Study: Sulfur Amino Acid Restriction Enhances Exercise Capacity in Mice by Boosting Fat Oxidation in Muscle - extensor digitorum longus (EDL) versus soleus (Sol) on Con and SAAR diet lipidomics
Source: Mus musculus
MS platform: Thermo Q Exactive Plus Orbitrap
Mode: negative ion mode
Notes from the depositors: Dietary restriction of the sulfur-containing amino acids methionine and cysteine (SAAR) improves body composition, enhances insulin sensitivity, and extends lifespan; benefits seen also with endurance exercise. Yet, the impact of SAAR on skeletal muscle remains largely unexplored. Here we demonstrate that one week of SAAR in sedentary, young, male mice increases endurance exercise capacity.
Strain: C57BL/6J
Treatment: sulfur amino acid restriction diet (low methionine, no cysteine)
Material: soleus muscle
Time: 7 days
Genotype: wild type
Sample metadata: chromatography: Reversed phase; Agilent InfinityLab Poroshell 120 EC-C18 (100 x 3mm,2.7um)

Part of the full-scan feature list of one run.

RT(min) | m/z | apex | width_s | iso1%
18.22 | 929.698 | 1.9e5 | 13 | 84
18.22 | 780.709 | 1.4e5 | 17 | -
18.22 | 956.719 | 1.3e5 | 13 | 86
18.24 | 926.731 | 5.0e5 | 15 | 88
18.24 | 843.854 | 3.9e5 | 13 | 78
18.24 | 975.742 | 1.4e5 | 7 | -
18.26 | 933.776 | 9.3e5 | 17 | 58
18.26 | 909.731 | 4.9e5 | 14 | 81
18.26 | 505.499 | 4.0e5 | 10 | 32
18.26 | 697.534 | 4.0e5 | 10 | 57
18.26 | 906.852 | 2.6e5 | 10 | 57
18.26 | 995.790 | 1.2e5 | 25 | -
18.29 | 953.745 | 6.0e5 | 22 | 43
18.29 | 935.745 | 2.7e5 | 36 | -
18.29 | 748.486 | 2.0e5 | 20 | -
18.29 | 682.638 | 1.5e5 | 33 | -
18.29 | 747.479 | 1.3e5 | 47 | 96
18.29 | 725.492 | 1.2e5 | 18 | -
18.31 | 959.792 | 5.2e5 | 20 | 56
18.31 | 936.752 | 3.2e5 | 17 | 65
18.31 | 724.487 | 1.4e5 | 32 | -
18.31 | 659.672 | 1.3e5 | 15 | -
18.33 | 826.426 | 3.9e5 | 13 | 37
18.33 | 950.433 | 1.5e5 | 11 | 58
18.33 | 750.700 | 1.4e5 | 8 | -
18.35 | 625.450 | 2.3e5 | 15 | 49
18.38 | 979.762 | 2.8e5 | 22 | 43
18.40 | 915.912 | 2.2e5 | 13 | -
18.40 | 662.913 | 1.3e5 | 151 | -
18.42 | 905.701 | 3.3e5 | 22 | 64
18.42 | 796.740 | 3.0e5 | 13 | 54
18.45 | 681.678 | 2.7e5 | 28 | -
18.45 | 752.718 | 2.2e5 | 10 | 57
18.45 | 834.757 | 2.0e5 | 11 | 54
18.47 | 742.667 | 1.5e5 | 10 | -
18.49 | 667.662 | 1.8e5 | 29 | 42
18.49 | 989.921 | 1.5e5 | 7 | -
18.52 | 764.714 | 2.5e5 | 8 | 40
18.52 | 590.286 | 2.2e5 | 8 | -
18.52 | 682.680 | 1.5e5 | 27 | -
